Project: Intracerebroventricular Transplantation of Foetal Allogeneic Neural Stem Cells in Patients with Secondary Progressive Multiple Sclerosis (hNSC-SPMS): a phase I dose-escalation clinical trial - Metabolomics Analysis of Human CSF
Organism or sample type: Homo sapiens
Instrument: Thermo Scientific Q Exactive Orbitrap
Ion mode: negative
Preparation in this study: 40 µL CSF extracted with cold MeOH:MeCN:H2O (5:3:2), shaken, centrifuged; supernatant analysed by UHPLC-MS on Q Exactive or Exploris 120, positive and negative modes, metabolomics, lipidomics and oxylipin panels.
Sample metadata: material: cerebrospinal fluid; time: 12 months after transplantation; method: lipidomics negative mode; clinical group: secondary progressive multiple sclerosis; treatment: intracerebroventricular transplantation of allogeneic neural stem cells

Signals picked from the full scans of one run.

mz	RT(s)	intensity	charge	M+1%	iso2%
297.1533	265	4.1e4	-	-	-
166.9930	265	3.3e4	-	-	-
501.0876	265	1.7e4	-	-	-
340.2037	265	1.2e4	-	-	-
177.0168	265	1.1e4	-	-	-
215.1288	265	9.8e3	-	-	-
649.0101	265	9.3e3	-	-	-
463.1979	265	9.1e3	-	-	-
203.0592	265	9.0e3	-	-	-
156.0173	265	7.0e3	-	-	-
237.1245	265	6.9e3	-	-	-
225.9265	265	3.8e4	-	-	-
206.9742	265	3.3e4	-	-	-
198.9072	265	3.0e4	-	-	-
582.3785	265	1.0e4	-	-	-
695.3004	265	1.1e4	-	-	-
646.1320	265	1.0e4	-	-	-
237.0289	265	1.0e4	-	-	-
196.0975	265	8.1e3	-	-	-
207.0875	265	7.4e3	-	-	-
227.1078	266	4.6e4	-	-	-
701.3343	266	1.8e4	-	-	-
554.3471	266	1.2e4	-	-	-
292.2038	266	1.2e4	-	-	-
279.2334	266	9.9e3	-	-	-
743.3811	266	8.8e3	-	-	-
289.0323	266	8.5e3	-	-	-
215.1651	266	8.3e3	-	-	-
191.1073	266	7.5e3	-	-	-
279.1639	266	1.1e4	-	-	-
174.9914	266	1.0e4	-	-	-
243.8995	266	8.3e3	-	-	-
197.1543	266	7.9e3	-	-	-
501.2057	267	4.0e4	-	-	-
1098.9586	267	1.1e4	-	-	-
574.1104	267	9.3e3	-	-	-
130.8881	267	7.0e3	-	-	-
325.1848	267	9.1e4	-	-	-
242.1762	267	6.7e4	-	-	-
265.1484	267	5.7e4	-	-	-
365.2661	267	1.9e4	-	-	-
343.1920	267	1.7e4	-	-	-
161.9128	267	1.1e4	-	-	-
747.1371	267	1.0e4	-	-	-
478.2942	267	1.0e4	-	-	-
155.0705	267	8.3e3	-	-	-
425.2767	267	8.1e3	-	-	-
702.5430	267	8.0e3	-	-	-
211.1702	267	7.8e3	-	-	-
288.0311	268	6.0e4	-	-	-
463.2346	268	4.6e4	-	-	-
299.2594	268	1.9e4	-	-	-
479.2560	268	1.2e4	-	-	-
167.0194	268	9.7e3	-	-	-
773.6347	268	9.2e3	-	-	-
210.0664	268	8.4e3	-	-	-
267.2334	268	7.6e3	-	-	-
235.9738	268	3.0e4	-	-	-
211.9529	268	2.6e4	-	-	-
447.1347	268	2.3e4	-	-	-
647.1300	268	1.4e4	-	-	-
244.1556	268	1.2e4	-	-	-
385.1731	268	1.0e4	-	-	-
298.1568	268	8.5e3	-	-	-
197.1179	268	8.3e3	-	-	-
213.1131	268	8.0e3	-	-	-
344.0389	268	7.9e3	-	-	-
330.9841	268	7.6e3	-	-	-
291.0077	268	6.5e3	-	-	-
181.0534	268	1.7e4	-	-	-
376.1856	268	1.7e4	-	-	-
567.2971	268	1.7e4	-	-	-
265.9475	268	1.4e4	-	-	-
263.9502	269	3.6e4	-	-	-
171.8879	269	1.8e4	-	-	-
239.1588	269	1.3e4	-	-	-
196.8423	269	1.2e4	-	-	-
585.2861	269	9.5e3	-	-	-
422.1911	269	4.7e4	1	21	-
177.1027	269	8.9e3	-	-	-
237.9929	269	8.3e3	-	-	-
582.1050	269	8.1e3	-	-	-
153.0217	269	7.9e3	-	-	-
502.2089	270	1.4e4	-	-	-
285.1136	270	9.9e3	-	-	-
126.0549	270	8.9e3	-	-	-
145.0860	270	8.8e3	-	-	-
187.1082	270	6.5e3	-	-	-
277.1846	271	1.0e5	-	-	-
126.9039	271	3.7e4	-	-	-
173.8850	271	1.3e4	-	-	-
197.8075	271	1.0e4	-	-	-
439.1532	271	9.6e3	-	-	-
232.9753	271	9.0e3	-	-	-
250.1563	271	8.1e3	-	-	-
773.6347	271	8.0e3	-	-	-
388.1774	271	7.5e3	-	-	-
174.0013	271	7.2e3	-	-	-
184.9267	271	7.0e4	1	11	-
257.1760	271	1.2e4	-	-	-
